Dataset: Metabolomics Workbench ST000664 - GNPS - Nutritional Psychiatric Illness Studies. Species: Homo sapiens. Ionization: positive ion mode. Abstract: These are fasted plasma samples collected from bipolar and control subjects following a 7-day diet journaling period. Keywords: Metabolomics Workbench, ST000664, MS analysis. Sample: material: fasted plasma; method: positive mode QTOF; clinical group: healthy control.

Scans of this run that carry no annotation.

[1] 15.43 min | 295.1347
(237.083,100%)
(195.036,93%)
(116.968,52%)
(134.978,6%)
(295.136,4%)

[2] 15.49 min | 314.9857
(314.986,100%)
(256.965,19%)
(232.991,16%)
(254.975,12%)
(227.023,11%)
(254.999,9%)
(184.977,9%)
(149.060,8%)
(59.063,8%)
(242.194,6%)
(255.046,6%)
(284.963,6%)
(128.954,4%)
(98.976,4%)

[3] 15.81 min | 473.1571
(237.083,100%)
(195.035,77%)
(473.162,18%)
(116.968,15%)
(279.093,13%)
(390.971,4%)
(134.978,4%)
(412.962,3%)
(352.875,2%)
(413.268,2%)
(386.919,2%)
(384.977,2%)
(413.030,2%)

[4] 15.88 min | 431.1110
(237.083,100%)
(195.036,69%)
(116.968,15%)
(431.111,10%)
(134.979,3%)

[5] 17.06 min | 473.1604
(237.083,100%)
(195.035,71%)
(473.160,19%)
(279.094,15%)
(116.968,13%)
(390.971,5%)
(413.265,5%)
(412.965,4%)
(134.978,4%)
(385.010,3%)
(408.985,2%)
(414.274,2%)

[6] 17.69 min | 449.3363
(449.338,100%)
(59.063,89%)
(195.036,7%)
(388.990,6%)
(255.092,5%)
(405.025,4%)
(284.972,4%)
(196.039,3%)
(253.088,3%)
(388.947,3%)
(238.999,3%)
(254.988,2%)
(344.993,2%)
(197.045,2%)

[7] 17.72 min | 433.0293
(238.999,100%)
(433.026,44%)
(268.997,22%)
(345.061,13%)
(186.996,12%)
(314.983,11%)
(263.055,11%)
(217.016,10%)
(262.983,8%)
(239.088,6%)
(303.013,6%)
(195.036,6%)
(256.963,6%)
(347.955,6%)

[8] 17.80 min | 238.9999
(238.998,100%)
(163.074,13%)
(116.968,13%)
(180.979,11%)
(105.034,7%)
(197.039,7%)
(98.977,4%)
(152.886,3%)
(222.155,3%)
(117.975,2%)
(195.034,2%)
(134.979,2%)
(196.035,2%)
(59.053,2%)

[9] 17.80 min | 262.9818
(262.981,100%)
(104.993,66%)
(101.009,14%)
(143.054,13%)
(143.018,12%)
(203.112,9%)
(203.076,9%)
(180.978,8%)
(82.999,6%)
(220.970,5%)
(164.923,5%)
(162.010,4%)
(204.976,3%)
(142.972,3%)

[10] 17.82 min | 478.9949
(314.984,100%)
(478.996,58%)
(396.991,45%)
(397.020,27%)
(374.933,14%)
(256.965,13%)
(416.998,9%)
(436.987,5%)
(382.845,5%)
(195.028,5%)
(339.021,5%)
(332.980,5%)
(315.010,5%)
(315.029,5%)

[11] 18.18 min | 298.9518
(298.954,100%)
(187.001,69%)
(130.938,55%)
(216.949,54%)
(238.999,37%)
(243.062,31%)
(98.976,30%)
(217.021,24%)
(158.998,24%)
(136.927,17%)
(219.052,13%)
(96.951,10%)
(234.962,10%)
(257.974,9%)

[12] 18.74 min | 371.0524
(371.055,100%)
(59.062,73%)
(195.035,61%)
(293.004,47%)
(232.981,44%)
(311.005,27%)
(116.968,26%)
(353.048,15%)
(310.888,15%)
(268.259,12%)
(250.991,8%)
(148.888,7%)
(129.056,5%)
(268.276,3%)

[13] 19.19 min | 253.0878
(195.036,100%)
(116.968,63%)
(59.062,38%)
(253.088,10%)
(134.978,6%)
(88.938,2%)
(152.988,2%)
